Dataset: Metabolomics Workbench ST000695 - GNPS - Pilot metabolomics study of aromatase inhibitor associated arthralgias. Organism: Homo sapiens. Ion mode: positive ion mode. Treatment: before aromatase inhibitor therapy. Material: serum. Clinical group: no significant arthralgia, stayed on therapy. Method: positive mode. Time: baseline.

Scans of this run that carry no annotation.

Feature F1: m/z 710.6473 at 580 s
```
710.6437(100)
413.3781(23)
395.3636(13)
669.2368(11)
675.4691(9)
675.6158(7)
675.6501(5)
693.5936(4)
693.4633(4)
669.2060(4)
395.3784(3)
653.2365(2)
665.6838(1)
393.3459(1)
```

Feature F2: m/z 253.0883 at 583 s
```
195.0363(100)
116.9676(76)
59.0629(38)
253.0903(10)
134.9783(5)
152.9881(3)
88.9366(3)
114.9501(3)
```

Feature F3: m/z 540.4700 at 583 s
```
540.4702(100)
195.0354(14)
403.3242(11)
133.0974(6)
211.1491(4)
116.9658(4)
169.0983(3)
147.1240(3)
144.0944(3)
81.0688(2)
170.1092(1)
145.0974(1)
131.0845(1)
101.0642(1)
```

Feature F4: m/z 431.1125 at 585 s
```
237.0835(100)
195.0356(68)
116.9690(15)
431.1106(5)
134.9765(4)
237.1367(2)
```

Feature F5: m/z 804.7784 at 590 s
```
804.7736(100)
522.5225(26)
540.5349(11)
786.7706(10)
533.4539(8)
507.4397(7)
547.4680(5)
505.4320(4)
561.4911(4)
504.5146(3)
284.2976(3)
575.5054(3)
531.4337(2)
545.4521(2)
566.5510(2)
587.5043(2)
603.5278(2)
559.4647(2)
573.4773(2)
520.5081(2)
509.4477(1)
509.4663(1)
535.4715(1)
561.4725(1)
531.4556(1)
184.0716(1)
548.5324(1)
256.2627(1)
266.2841(1)
550.5746(1)
621.4850(1)
523.4663(1)
302.3034(1)
519.4475(1)
517.4226(1)
337.2762(1)
```

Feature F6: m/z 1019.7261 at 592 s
```
195.0363(100)
116.9684(6)
959.6514(5)
869.7557(4)
698.5441(4)
825.6063(4)
673.5114(3)
874.6849(3)
674.5136(3)
959.7062(2)
1002.7810(2)
899.7061(2)
825.6750(2)
152.9898(1)
369.3628(1)
```

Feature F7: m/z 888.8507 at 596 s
```
601.5179(100)
575.5016(39)
577.5136(16)
603.5342(15)
871.7309(14)
573.4928(6)
589.4836(5)
873.6868(3)
591.4962(3)
599.5034(3)
615.4976(2)
576.5159(1)
870.8218(1)
853.7484(1)
871.8111(1)
```

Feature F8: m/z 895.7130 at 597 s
```
598.4903(100)
600.5057(94)
878.7301(87)
597.4869(53)
599.5018(48)
602.5198(16)
596.4730(16)
860.7156(10)
595.4702(9)
601.5178(8)
574.4887(7)
337.2735(7)
261.2214(5)
573.4846(4)
338.2763(4)
892.8777(4)
263.2370(3)
624.5081(3)
243.2100(3)
262.2229(2)
339.2897(2)
259.2034(2)
163.1478(2)
877.7247(2)
244.2132(1)
335.2577(1)
650.5156(1)
623.4945(1)
317.2484(1)
```

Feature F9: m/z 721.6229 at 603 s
```
721.6266(100)
704.6092(22)
59.0634(9)
580.5399(8)
369.3600(6)
418.3762(6)
579.5366(4)
689.5957(3)
151.0720(3)
417.3778(3)
270.2237(2)
184.0687(2)
647.7054(2)
288.2247(2)
287.2479(2)
269.2363(2)
639.4867(1)
287.2369(1)
81.0704(1)
161.1316(1)
```

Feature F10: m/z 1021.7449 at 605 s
```
1021.7411(100)
195.0360(92)
871.7812(4)
116.9676(4)
961.7003(4)
875.7074(3)
901.7241(3)
876.7157(2)
700.5273(2)
673.5327(1)
827.7497(1)
152.9874(1)
871.7381(1)
1004.6241(1)
870.7460(1)
```

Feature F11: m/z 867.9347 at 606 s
```
575.4929(100)
578.5121(85)
579.5314(58)
580.5277(44)
564.7913(41)
561.4877(41)
850.6796(34)
612.9052(34)
573.4895(28)
535.4644(27)
850.7554(23)
577.5088(19)
611.8871(14)
593.5121(14)
547.4564(14)
535.4926(13)
622.5372(10)
612.8842(10)
577.5335(9)
567.5009(9)
611.9018(5)
149.1502(5)
594.5251(5)
587.4882(5)
579.5057(5)
565.7992(5)
559.4755(5)
549.4924(5)
184.0780(3)
```

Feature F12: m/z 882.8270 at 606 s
```
561.4861(100)
865.7179(78)
864.8124(75)
585.4846(31)
623.5052(24)
587.5029(22)
563.5006(19)
601.5198(18)
625.5222(18)
597.4855(16)
584.5746(16)
599.4997(12)
197.0818(12)
287.2365(10)
262.2517(10)
577.5184(9)
589.5185(8)
198.0831(7)
575.5024(7)
337.2733(6)
611.5109(6)
559.4785(6)
203.1793(6)
583.4666(5)
269.2266(5)
573.4804(5)
537.4887(5)
847.7067(5)
339.2905(5)
299.2549(4)
627.5386(4)
325.2731(3)
549.4713(3)
595.4595(3)
```

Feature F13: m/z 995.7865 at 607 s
```
995.7924(100)
650.5201(14)
195.0363(8)
801.6769(7)
599.5016(7)
649.5142(5)
978.7935(4)
601.5148(4)
648.5004(4)
875.7070(4)
935.7332(3)
759.5798(3)
673.5213(3)
901.7224(3)
935.6425(2)
647.5115(2)
978.7494(2)
674.5174(2)
942.6707(2)
913.7255(2)
801.7023(2)
597.4866(2)
901.7708(1)
184.0690(1)
850.6710(1)
825.7145(1)
116.1070(1)
622.4932(1)
335.2802(1)
311.2293(1)
117.1007(1)
184.0749(1)
116.9690(1)
```

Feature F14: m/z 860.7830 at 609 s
```
563.4958(100)
562.4924(93)
601.5106(64)
843.7336(62)
600.5073(46)
561.4867(41)
603.5258(19)
602.5284(13)
560.4791(13)
575.4968(13)
565.5104(12)
599.5046(11)
587.4972(11)
564.5059(10)
589.5119(9)
574.4913(8)
588.5114(6)
577.5090(6)
586.4892(5)
825.7307(5)
576.5082(4)
547.4704(4)
573.4842(4)
263.2386(4)
559.4731(3)
521.4589(3)
```

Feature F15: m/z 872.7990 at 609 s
```
855.7358(100)
575.4978(98)
577.5110(91)
576.5074(81)
599.4963(70)
574.4918(63)
598.4915(48)
573.4836(39)
601.5101(38)
600.5056(29)
550.4901(20)
572.4754(17)
603.5262(16)
551.4950(16)
837.7233(13)
597.4875(12)
579.5252(12)
578.5236(10)
602.5239(8)
549.4875(7)
261.2216(7)
571.4746(5)
262.2249(5)
313.2734(5)
869.9563(5)
314.2769(5)
337.2755(5)
338.2792(4)
339.2862(4)
243.2109(4)
605.5380(4)
263.2353(3)
627.5256(3)
244.2142(3)
604.5383(3)
340.2932(2)
```

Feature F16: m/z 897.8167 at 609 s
```
600.5063(100)
880.7469(87)
602.5224(81)
599.5036(61)
598.4918(61)
601.5196(44)
597.4881(32)
862.7358(11)
576.5064(9)
604.5370(6)
261.2216(6)
894.8894(5)
575.5032(5)
337.2740(5)
339.2902(5)
626.5206(5)
624.5063(4)
574.4907(4)
243.2114(3)
603.5332(3)
263.2378(3)
338.2775(3)
262.2243(3)
340.2939(3)
573.4840(2)
625.5190(2)
623.5037(2)
879.7466(2)
264.2410(2)
265.2536(1)
163.1488(1)
244.2141(1)
245.2265(1)
616.5026(1)
550.4895(1)
618.5182(1)
```

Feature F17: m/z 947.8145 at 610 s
```
602.5228(100)
601.5187(59)
930.7619(43)
626.5233(41)
648.5060(32)
650.5226(31)
625.5173(20)
600.5056(17)
647.5045(13)
649.5182(13)
599.5007(10)
624.5076(8)
339.2898(6)
311.2374(4)
337.2742(4)
623.5002(4)
674.5215(4)
944.7473(4)
912.7557(3)
340.2923(3)
652.5364(3)
287.2366(2)
269.2269(2)
338.2767(2)
312.2418(2)
203.1797(2)
293.2265(2)
```

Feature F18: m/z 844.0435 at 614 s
```
544.5428(100)
546.5629(98)
826.8181(26)
562.5428(22)
826.7496(20)
785.5813(13)
184.0670(12)
578.5212(11)
184.0780(9)
```

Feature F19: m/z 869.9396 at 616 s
```
811.5837(100)
851.8163(63)
811.6147(55)
598.5887(37)
852.7166(22)
603.5280(18)
572.5850(18)
524.4774(17)
265.2707(16)
595.4816(12)
264.2775(12)
580.5232(12)
573.4820(12)
233.1954(11)
210.2157(11)
231.1685(8)
574.5860(6)
```

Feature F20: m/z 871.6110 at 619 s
```
854.7347(100)
601.5131(98)
563.5020(94)
604.5322(79)
576.5065(73)
561.4865(71)
573.4837(67)
575.5017(58)
598.4946(58)
587.4947(42)
233.1899(41)
574.4883(38)
600.5110(33)
603.5413(32)
597.4957(26)
599.5053(26)
572.4731(23)
550.5037(20)
589.5178(19)
313.2729(18)
578.5900(18)
552.4995(17)
602.5213(15)
550.4802(15)
234.1938(15)
571.4741(14)
523.4658(14)
549.4940(13)
578.5186(12)
575.4753(11)
551.5015(11)
626.5269(10)
574.5974(10)
265.2528(9)
853.8136(8)
574.4617(8)
```

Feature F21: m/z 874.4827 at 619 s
```
576.5067(100)
577.5118(71)
600.5064(65)
601.5109(53)
575.5005(52)
857.7477(35)
574.4907(27)
578.5213(26)
599.5029(23)
602.5209(17)
579.5250(16)
856.7450(15)
603.5256(11)
573.4865(10)
839.7379(4)
263.2368(3)
313.2737(3)
261.2217(2)
339.2894(2)
314.2768(2)
264.2400(2)
262.2257(2)
604.5395(2)
838.7358(2)
340.2942(2)
245.2262(1)
243.2105(1)
337.2733(1)
605.5399(1)
265.2508(1)
239.2386(1)
338.2779(1)
```

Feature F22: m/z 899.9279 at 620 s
```
602.5209(100)
882.7619(95)
600.5062(92)
601.5181(74)
599.5031(66)
604.5378(49)
603.5363(28)
626.5236(15)
576.5075(14)
864.7520(14)
575.5037(8)
896.8994(7)
339.2902(6)
625.5204(6)
598.4923(6)
263.2375(5)
261.2216(5)
340.2935(4)
337.2751(4)
265.2534(3)
597.4860(3)
628.5388(3)
264.2411(2)
262.2245(2)
338.2781(2)
245.2264(2)
243.2106(2)
578.5205(2)
881.7601(2)
574.4911(2)
618.5153(1)
266.2563(1)
526.4713(1)
163.1481(1)
627.5325(1)
770.6439(1)
```

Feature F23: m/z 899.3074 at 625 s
```
577.5195(100)
599.5034(50)
601.5187(36)
625.5193(30)
881.7588(23)
578.5210(15)
575.5048(13)
603.5356(12)
339.2892(8)
600.5070(8)
287.2375(7)
882.7662(7)
602.5223(6)
313.2748(6)
269.2267(5)
626.5251(5)
203.1799(4)
880.8457(4)
597.4844(3)
604.5382(2)
863.7460(2)
576.5079(2)
265.2537(2)
627.5323(1)
895.8906(1)
337.2735(1)
239.2371(1)
263.2374(1)
133.1013(1)
```

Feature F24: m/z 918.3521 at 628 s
```
613.8896(100)
918.3489(71)
612.8854(23)
614.8978(23)
611.9011(3)
915.3982(2)
615.8979(1)
```

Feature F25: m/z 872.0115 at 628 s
```
572.5685(100)
574.4874(77)
574.5908(66)
598.5869(54)
854.8412(44)
573.4932(40)
599.5126(36)
600.6122(23)
854.7984(16)
572.5927(15)
575.4795(13)
572.6154(13)
546.5729(13)
576.4939(9)
233.1928(8)
576.5193(4)
```

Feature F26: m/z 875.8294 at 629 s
```
602.5204(100)
576.5045(91)
578.5194(85)
601.5168(76)
575.5015(73)
577.5163(68)
858.7614(43)
604.5353(25)
603.5361(11)
263.2374(7)
840.7517(7)
872.9811(7)
265.2525(4)
313.2741(4)
339.2896(4)
264.2403(3)
239.2365(3)
245.2263(2)
574.4908(2)
340.2926(2)
314.2773(2)
266.2557(2)
600.5926(2)
574.6558(1)
337.2740(1)
319.2630(1)
246.2284(1)
573.4880(1)
```

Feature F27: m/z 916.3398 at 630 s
```
916.3397(100)
611.8800(73)
612.8868(65)
613.8925(26)
610.8723(7)
614.8932(3)
59.0628(1)
913.3885(1)
```

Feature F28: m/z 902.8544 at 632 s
```
603.5275(100)
602.5234(83)
605.5416(70)
604.5388(64)
601.5167(43)
885.7820(40)
600.5079(16)
629.5428(7)
628.5360(6)
867.7724(5)
578.5250(5)
579.5256(5)
599.5037(4)
577.5141(4)
607.5579(3)
899.9150(3)
606.5560(3)
576.5056(2)
263.2369(2)
265.2508(2)
264.2402(2)
340.2953(2)
339.2877(2)
575.5007(1)
266.2563(1)
627.5358(1)
884.7739(1)
341.3011(1)
```

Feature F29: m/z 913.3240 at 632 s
```
913.3203(100)
609.8676(23)
608.8593(23)
610.8745(20)
611.8770(14)
894.8582(12)
612.8882(8)
906.7609(4)
591.5357(4)
613.8877(3)
895.8600(2)
615.5373(2)
264.2703(2)
614.6184(2)
607.8508(2)
630.6143(1)
625.5142(1)
613.5088(1)
614.8849(1)
616.5389(1)
592.5244(1)
601.5101(1)
895.7814(1)
287.2389(1)
599.4908(1)
612.6192(1)
327.2953(1)
719.5746(1)
```

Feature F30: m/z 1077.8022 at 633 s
```
1077.8032(100)
195.0361(81)
116.9678(4)
184.0718(1)
1030.8617(1)
1074.3236(1)
```

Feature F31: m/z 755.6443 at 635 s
```
755.6460(100)
369.3512(60)
59.0615(17)
696.5881(12)
287.2769(8)
233.2279(7)
245.2311(6)
243.2100(6)
273.2635(5)
257.2257(5)
313.2944(4)
205.1927(4)
341.3274(3)
161.1333(3)
147.1136(3)
203.1790(3)
369.1499(3)
259.2383(3)
215.1804(2)
135.1164(2)
175.1479(2)
189.1653(2)
261.2563(2)
235.2346(2)
149.1326(2)
695.5634(2)
285.2557(2)
179.1783(2)
133.0963(2)
229.1989(2)
147.1230(1)
159.1139(1)
259.2492(1)
219.2112(1)
201.1706(1)
81.0684(1)
```

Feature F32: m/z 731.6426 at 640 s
```
731.6459(100)
59.0624(26)
184.0735(10)
568.4738(2)
410.3914(2)
714.4799(1)
383.3959(1)
383.3627(1)
635.0645(1)
195.0357(1)
```

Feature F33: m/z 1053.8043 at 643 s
```
1053.8005(100)
195.0355(85)
184.0716(6)
116.9681(3)
986.7540(1)
1045.6398(1)
```

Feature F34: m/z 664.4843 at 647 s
```
369.3512(100)
608.4035(11)
647.5491(10)
647.5882(10)
367.3300(9)
584.4766(7)
647.4307(6)
552.3287(5)
273.2585(4)
629.4072(4)
647.5208(3)
629.5315(3)
611.3762(3)
407.2105(3)
629.5630(3)
604.1861(3)
496.2668(2)
203.1423(1)
259.2367(1)
368.1525(1)
247.2485(1)
243.2085(1)
```

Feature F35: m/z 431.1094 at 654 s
```
237.0826(100)
195.0354(59)
116.9673(12)
431.1126(9)
134.9792(3)
152.9887(1)
```

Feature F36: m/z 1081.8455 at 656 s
```
1081.8337(100)
195.0357(67)
986.7650(6)
1078.3527(6)
184.0749(6)
116.9707(3)
1064.9911(3)
887.7662(3)
371.3596(2)
1021.9664(2)
872.7571(1)
152.9874(1)
604.5291(1)
370.3527(1)
797.7083(1)
1021.8330(1)
871.7734(1)
134.9759(1)
```

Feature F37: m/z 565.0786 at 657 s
```
371.0551(100)
195.0368(21)
329.0122(12)
310.9962(6)
268.9444(4)
116.9683(3)
353.0394(2)
```

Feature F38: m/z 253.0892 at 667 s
```
195.0361(100)
116.9679(55)
59.0628(38)
253.0886(12)
134.9781(5)
152.9889(2)
114.9523(2)
88.9370(2)
```

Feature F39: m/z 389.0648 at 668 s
```
195.0358(100)
116.9680(23)
371.0536(20)
389.0636(7)
134.9782(3)
152.9883(2)
```

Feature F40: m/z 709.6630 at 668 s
```
709.6630(100)
59.0624(17)
369.3516(7)
664.4515(6)
195.0378(2)
```
